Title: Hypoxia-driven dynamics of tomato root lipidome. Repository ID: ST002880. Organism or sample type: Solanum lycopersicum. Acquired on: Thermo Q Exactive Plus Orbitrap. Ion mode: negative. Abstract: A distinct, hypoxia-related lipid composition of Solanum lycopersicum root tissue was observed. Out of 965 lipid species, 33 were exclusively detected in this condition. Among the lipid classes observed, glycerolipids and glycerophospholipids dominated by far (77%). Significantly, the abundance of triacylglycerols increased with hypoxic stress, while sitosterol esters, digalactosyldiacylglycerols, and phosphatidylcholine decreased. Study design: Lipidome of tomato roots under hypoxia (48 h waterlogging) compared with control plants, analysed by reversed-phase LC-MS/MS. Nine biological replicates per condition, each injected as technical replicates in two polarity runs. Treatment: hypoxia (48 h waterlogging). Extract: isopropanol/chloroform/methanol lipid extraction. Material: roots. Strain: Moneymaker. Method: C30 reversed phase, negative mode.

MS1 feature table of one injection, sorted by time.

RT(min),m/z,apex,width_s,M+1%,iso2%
13.66,116.9195,2.0e5,5,-,-
13.67,113.9874,2.6e5,5,-,-
13.67,112.9448,8.7e4,2,-,-
13.67,112.9799,8.4e4,12,-,-
13.67,778.5602,6.9e4,6,40,12
13.71,742.5298,3.0e5,11,18,-
13.71,112.9460,7.2e4,8,-,-
13.71,702.5076,9.3e4,11,35,-
13.74,113.0229,9.3e4,6,-,-
13.75,773.5335,2.6e5,14,46,-
13.78,861.5493,3.4e5,8,46,17
13.79,975.6255,2.3e5,13,57,19
13.80,113.9874,2.9e5,3,-,-
13.80,117.9349,1.4e5,4,-,-
13.80,113.0228,1.1e5,2,-,-
13.82,116.9194,2.3e5,2,-,-
13.82,158.9896,6.2e4,19,-,-
13.83,800.5445,1.1e5,16,46,-
13.87,248.9601,1.9e5,13,-,-
13.87,134.8933,1.4e5,6,-,-
13.87,987.6256,8.8e4,9,56,19
13.89,113.9874,3.5e5,5,-,-
13.89,112.9458,1.0e5,4,-,-
13.90,112.9801,1.1e5,10,-,-
13.91,112.9448,1.2e5,7,-,-
13.91,146.9224,1.1e5,23,-,-
13.92,113.0224,1.2e5,3,-,-
13.95,149.9356,3.0e5,12,-,-
13.95,849.5493,2.9e5,8,54,17
13.95,113.0229,1.7e5,3,-,-
13.97,708.5455,8.3e4,7,-,-
13.98,116.9196,3.4e5,2,-,-
13.98,113.0224,1.5e5,2,-,-
13.98,112.9797,1.2e5,4,-,-
13.99,113.9874,4.2e5,7,-,-
13.99,443.3527,4.0e5,10,32,6
14.00,113.0236,1.3e5,8,-,-
14.00,837.5730,1.1e5,6,50,16
14.00,117.9349,2.6e5,12,-,-
14.03,138.0183,1.1e5,28,-,-
14.04,113.9874,5.2e5,6,-,-
14.04,116.9194,5.1e5,4,-,-
14.04,786.5288,4.0e5,9,44,12
14.04,226.9779,4.0e5,10,-,-
14.04,766.5388,2.8e5,8,53,14
14.04,685.4810,2.6e5,16,-,-
14.04,112.9455,1.6e5,5,-,-
14.04,112.9801,1.5e5,13,-,-
14.04,112.9806,1.3e5,12,-,-
14.04,117.9176,1.3e5,19,-,-
14.04,160.9172,6.5e4,40,-,-
14.05,117.9349,3.1e5,3,-,-
14.06,158.9896,9.3e4,14,-,-
14.06,160.9726,1.7e5,37,-,-
14.07,212.9101,5.4e5,32,-,-
14.07,116.9194,5.2e5,11,-,-
14.07,213.9100,6.5e4,18,-,-
14.08,113.0225,1.9e5,8,-,-
14.08,258.9005,1.2e5,17,-,-
14.08,686.4845,1.0e5,18,-,-
14.08,160.9781,5.9e4,38,-,-
14.09,103.0385,1.1e5,36,-,-
14.10,117.9349,3.2e5,3,-,-
14.10,156.9798,2.8e5,29,-,-
14.10,114.9883,1.0e5,47,-,-
14.11,121.0280,1.4e5,85,-,-
14.12,145.0493,2.0e5,31,-,-
14.14,113.0235,1.5e5,2,-,-
14.14,158.9896,7.2e4,5,-,-
14.16,112.9447,1.2e5,5,-,-
14.17,113.0225,1.3e5,2,-,-
14.20,113.0232,1.4e5,4,-,-
14.22,134.8933,2.0e5,18,-,-
14.22,680.5080,8.5e4,12,39,-
14.24,735.5179,5.4e5,15,43,11
14.24,116.9196,3.5e5,4,-,-
14.24,731.5326,1.6e5,12,-,-
14.24,103.0385,8.7e4,6,-,-
14.27,136.8903,6.8e4,15,-,-
14.28,116.9196,2.8e5,3,-,-
14.28,112.9807,1.0e5,3,-,-
14.29,113.0225,1.3e5,6,-,-
14.29,951.5121,5.7e4,11,-,-
14.30,954.6585,1.1e5,12,59,-
14.33,773.5333,1.8e5,9,46,-
14.33,567.3816,1.7e5,10,37,30
14.33,112.9797,1.1e5,7,-,-
14.33,158.9896,6.9e4,8,-,-
14.34,113.0237,9.6e4,2,-,-
14.34,778.5598,7.9e4,13,45,-
14.35,702.5077,1.5e5,7,39,15
14.35,766.5389,6.2e4,10,55,-
14.36,117.9348,2.4e5,6,-,-
14.36,117.9176,1.1e5,15,-,-
14.37,113.0226,1.7e5,3,-,-
14.38,112.9803,1.3e5,6,-,-
14.38,112.9440,6.2e4,5,-,-
14.41,113.9874,5.0e5,7,-,-
14.41,226.9778,2.8e5,8,4,-
14.41,112.9801,1.6e5,4,-,-
